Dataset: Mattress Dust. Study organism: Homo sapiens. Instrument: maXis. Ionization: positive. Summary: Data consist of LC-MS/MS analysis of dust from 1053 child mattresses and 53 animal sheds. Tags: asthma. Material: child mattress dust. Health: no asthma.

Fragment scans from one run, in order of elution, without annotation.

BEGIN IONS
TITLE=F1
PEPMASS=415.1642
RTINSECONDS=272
245.0706 100
227.0596 85
263.0808 48
209.0476 41
246.0741 16
228.0607 11
171.0337 9
415.1638 9
153.0221 6
229.0638 5
210.0515 5
183.0338 4
END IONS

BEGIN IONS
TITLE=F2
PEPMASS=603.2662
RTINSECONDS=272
415.1633 100
245.0695 51
227.0598 42
263.0800 40
416.1668 22
228.0603 7
246.0731 5
433.1747 5
END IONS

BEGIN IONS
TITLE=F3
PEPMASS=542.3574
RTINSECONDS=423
275.1325 100
368.2314 37
203.1129 36
161.0281 32
182.0337 30
368.7353 28
191.0390 26
254.1293 26
284.1366 25
158.9977 19
261.0264 19
212.1160 19
170.0336 18
146.0228 17
152.0224 17
194.1059 17
201.0064 16
140.0217 15
170.9966 14
182.9939 14
189.0059 14
231.0169 14
276.1332 13
155.0284 12
200.0408 11
243.0150 11
219.0178 10
266.1292 10
END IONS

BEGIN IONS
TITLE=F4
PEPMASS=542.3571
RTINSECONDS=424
275.1332 100
368.2343 57
182.0332 41
191.0397 28
201.0069 25
203.1101 24
170.9957 21
152.0232 21
161.0282 20
368.7346 19
239.1217 17
170.0336 15
202.1004 14
158.9966 14
182.9961 12
146.0227 12
140.0232 12
254.1249 11
189.0052 11
119.0167 11
261.0261 11
276.1379 11
405.2166 10
284.1358 10
200.0426 10
194.1058 10
212.1145 9
231.0147 9
END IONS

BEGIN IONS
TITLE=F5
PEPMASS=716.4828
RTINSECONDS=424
368.2307 100
275.1320 71
368.7329 48
284.1366 23
191.0396 21
182.0344 20
161.0300 14
254.1253 12
369.2347 12
542.3537 10
276.1317 9
170.0367 8
200.0453 8
542.8484 8
203.1109 7
212.1146 7
219.0169 7
155.0256 6
146.0243 6
285.1424 6
377.7309 5
377.2377 5
152.0228 5
543.3661 5
201.0091 5
243.0174 5
231.0200 5
371.2327 4
END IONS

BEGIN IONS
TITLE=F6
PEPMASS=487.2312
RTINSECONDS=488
487.2301 100
142.9384 15
419.1775 10
437.1914 9
367.2815 7
365.1540 7
407.2733 7
401.1670 5
383.1549 5
END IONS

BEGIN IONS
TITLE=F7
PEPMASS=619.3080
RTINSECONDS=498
619.3100 100
617.3674 12
499.3654 10
540.3607 5
END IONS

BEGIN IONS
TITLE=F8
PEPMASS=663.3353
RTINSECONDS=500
663.3361 100
543.3787 8
661.3992 4
END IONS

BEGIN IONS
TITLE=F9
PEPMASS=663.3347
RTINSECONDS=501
663.3349 100
543.3801 10
544.3870 3
END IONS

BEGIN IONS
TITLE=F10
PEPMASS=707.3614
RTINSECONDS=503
707.3617 100
587.4134 5
607.4272 4
END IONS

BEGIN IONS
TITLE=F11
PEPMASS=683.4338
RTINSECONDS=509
683.4338 100
END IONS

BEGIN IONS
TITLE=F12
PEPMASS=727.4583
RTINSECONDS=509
727.4573 100
END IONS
